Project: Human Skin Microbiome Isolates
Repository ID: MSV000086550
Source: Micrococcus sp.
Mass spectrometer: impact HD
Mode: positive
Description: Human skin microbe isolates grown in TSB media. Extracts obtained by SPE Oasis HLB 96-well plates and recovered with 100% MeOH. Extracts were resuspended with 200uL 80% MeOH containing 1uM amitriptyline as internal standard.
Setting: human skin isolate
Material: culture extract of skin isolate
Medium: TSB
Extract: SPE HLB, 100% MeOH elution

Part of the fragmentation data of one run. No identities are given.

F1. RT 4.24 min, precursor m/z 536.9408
70.0298 = 54
84.0468 = 17
110.0431 = 19
120.0526 = 40
129.0761 = 58
136.0498 = 24
169.1102 = 52
181.0784 = 19
197.1064 = 20
217.1158 = 22
226.1379 = 34
240.1174 = 16
263.1239 = 100
264.1262 = 30
336.1375 = 15
371.1643 = 16
389.1828 = 18
535.3197 = 29

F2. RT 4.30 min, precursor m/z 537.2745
70.0298 = 37
84.0480 = 21
86.0640 = 13
116.0436 = 12
120.0519 = 29
129.0751 = 43
136.0500 = 25
155.0578 = 13
166.0642 = 12
169.1125 = 41
197.1069 = 18
217.1122 = 25
226.1373 = 27
245.1161 = 14
263.1248 = 100
389.1820 = 18
535.3224 = 26
535.3914 = 12

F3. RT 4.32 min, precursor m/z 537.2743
70.0295 = 28
84.0474 = 42
86.0645 = 15
102.0256 = 16
115.0591 = 18
120.0538 = 38
129.0758 = 71
136.0507 = 43
169.1107 = 35
181.0751 = 20
197.1072 = 30
209.0749 = 20
217.1168 = 24
226.1377 = 50
263.1249 = 100
326.1672 = 19
389.1801 = 29
535.3191 = 29

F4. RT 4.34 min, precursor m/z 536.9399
70.0297 = 66
84.0480 = 38
86.0640 = 22
116.0435 = 21
120.0524 = 44
129.0754 = 83
136.0500 = 42
155.0565 = 20
169.1099 = 34
197.1080 = 31
209.0727 = 22
211.1230 = 20
217.1163 = 26
226.1376 = 32
263.1248 = 100
264.1300 = 23
389.1772 = 31
535.3164 = 29

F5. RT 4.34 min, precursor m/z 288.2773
88.0432 = 49
95.0536 = 6
97.0703 = 6
105.0407 = 10
106.0561 = 42
110.0404 = 9
133.0798 = 8
145.0777 = 6
146.0762 = 6
170.0439 = 7
223.1387 = 6
232.1519 = 6
270.1223 = 6
288.2758 = 100

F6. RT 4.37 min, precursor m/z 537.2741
70.0295 = 48
84.0497 = 18
86.0294 = 16
86.0641 = 15
102.0243 = 17
120.0540 = 25
129.0754 = 64
136.0488 = 41
155.0597 = 16
169.1116 = 34
197.1059 = 17
226.1378 = 58
263.1239 = 100
264.1280 = 27
326.1612 = 16
389.1800 = 30
389.2109 = 22
535.3203 = 26

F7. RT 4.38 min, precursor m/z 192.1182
79.0207 = 9
91.0232 = 2
98.0315 = 4
103.0241 = 8
105.0152 = 3
105.0399 = 66
106.0368 = 4
130.9744 = 4
134.0335 = 67
135.0374 = 5
150.0301 = 35
151.0383 = 100
152.0436 = 5
166.0637 = 21
179.0709 = 18

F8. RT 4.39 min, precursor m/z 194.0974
70.0295 = 5
79.0204 = 4
98.0292 = 5
103.0239 = 5
105.0402 = 20
106.0380 = 4
107.0416 = 4
124.0858 = 4
134.0339 = 74
135.0385 = 5
150.0309 = 36
151.0384 = 100
152.0425 = 5
154.0490 = 10
166.0634 = 16
169.1121 = 4
179.0726 = 18
194.0986 = 4

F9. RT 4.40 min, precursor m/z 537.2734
70.0293 = 41
84.0477 = 37
110.0434 = 20
120.0538 = 27
127.0599 = 16
129.0749 = 67
136.0497 = 34
169.1116 = 39
171.0544 = 17
197.1068 = 17
217.1142 = 20
226.1378 = 24
240.1186 = 17
263.1235 = 100
264.1273 = 24
389.1777 = 21
534.3784 = 14
535.3151 = 19

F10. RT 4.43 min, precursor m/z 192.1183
79.0217 = 10
91.0229 = 4
98.0297 = 7
98.9433 = 7
103.0243 = 18
105.0400 = 69
106.0364 = 6
107.0428 = 5
130.9762 = 5
134.0338 = 74
134.0683 = 3
135.0367 = 5
148.0531 = 4
150.0307 = 31
151.0390 = 100
154.0482 = 3
166.0634 = 21
179.0737 = 19

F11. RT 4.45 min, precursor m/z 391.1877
110.0420 = 6
120.0529 = 5
154.9922 = 7
195.0280 = 5
211.0611 = 32
212.0625 = 6
227.0584 = 11
303.0910 = 7
318.1181 = 12
319.1182 = 5
335.1211 = 29
336.1245 = 7
359.1585 = 62
360.1622 = 18
374.1824 = 99
375.1881 = 26
389.2145 = 13
391.1886 = 100

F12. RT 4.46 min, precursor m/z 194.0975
70.0300 = 7
72.0454 = 6
79.0192 = 11
98.0292 = 16
103.0243 = 17
105.0399 = 49
106.0378 = 6
124.0854 = 10
134.0339 = 71
135.0383 = 7
141.1135 = 5
150.0312 = 24
151.0389 = 100
152.0422 = 6
154.0491 = 15
166.0635 = 20
169.1112 = 7
179.0719 = 15
